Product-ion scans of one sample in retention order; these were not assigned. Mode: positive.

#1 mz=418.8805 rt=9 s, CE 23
59.902,56 / 64.018,63 / 81.912,64 / 83.044,64 / 92.041,57 / 105.070,53 / 130.111,56 / 139.066,61 / 162.821,71 / 167.115,58 / 177.983,58 / 202.066,100 / 231.140,57 / 355.762,70 / 382.984,68 / 403.817,72

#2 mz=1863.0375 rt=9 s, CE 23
241.814,100 / 273.069,64 / 284.979,65 / 314.526,82 / 433.536,66 / 682.031,67 / 816.672,75 / 1048.280,78 / 1147.201,70 / 1276.134,69

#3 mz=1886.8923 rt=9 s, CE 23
182.426,88 / 238.671,70 / 352.262,74 / 421.523,73 / 877.275,72 / 986.757,85 / 1043.942,88 / 1110.167,100

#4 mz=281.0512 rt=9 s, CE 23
90.009,59 / 105.001,67 / 116.985,68 / 199.917,62 / 281.051,100

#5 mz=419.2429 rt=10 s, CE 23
60.772,80 / 69.923,84 / 73.204,100 / 74.857,67 / 90.977,86 / 100.434,86 / 105.298,72 / 137.528,80 / 165.661,74 / 175.641,81 / 250.496,78

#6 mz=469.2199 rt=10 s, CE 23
92.872,25 / 177.964,23 / 327.908,28 / 373.733,24 / 402.307,27 / 469.220,100

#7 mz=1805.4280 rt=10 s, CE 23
160.486,74 / 191.195,90 / 206.397,88 / 256.778,72 / 311.400,85 / 354.813,76 / 467.297,73 / 1047.457,97 / 1126.625,84 / 1364.760,100

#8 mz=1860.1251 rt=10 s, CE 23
225.309,89 / 446.331,84 / 809.794,71 / 835.493,92 / 1113.250,100 / 1216.992,85

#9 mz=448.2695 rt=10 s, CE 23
88.040,83 / 96.914,96 / 108.962,83 / 109.925,81 / 140.949,88 / 258.230,80 / 266.865,100 / 292.874,89 / 431.156,97

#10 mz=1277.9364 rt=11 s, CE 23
134.835,85 / 134.925,89 / 235.846,80 / 384.799,97 / 624.186,89 / 648.861,99 / 933.440,90 / 1004.392,95 / 1134.530,100

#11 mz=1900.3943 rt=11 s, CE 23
150.850,86 / 151.140,78 / 223.468,90 / 519.920,90 / 897.950,100

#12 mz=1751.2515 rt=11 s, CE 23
167.248,100 / 469.055,88 / 542.305,79 / 910.777,84 / 1181.183,81 / 1472.899,86 / 1525.912,94 / 1589.625,87

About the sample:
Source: Homo sapiens
MS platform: Thermo Orbitrap Exploris 240
Time: 24 hours post infection
Material: cultured fibroblast cells
Strain: HFF-hTERT fibroblasts
Treatment: HCMV infection (TB40/E-GFP)
Sample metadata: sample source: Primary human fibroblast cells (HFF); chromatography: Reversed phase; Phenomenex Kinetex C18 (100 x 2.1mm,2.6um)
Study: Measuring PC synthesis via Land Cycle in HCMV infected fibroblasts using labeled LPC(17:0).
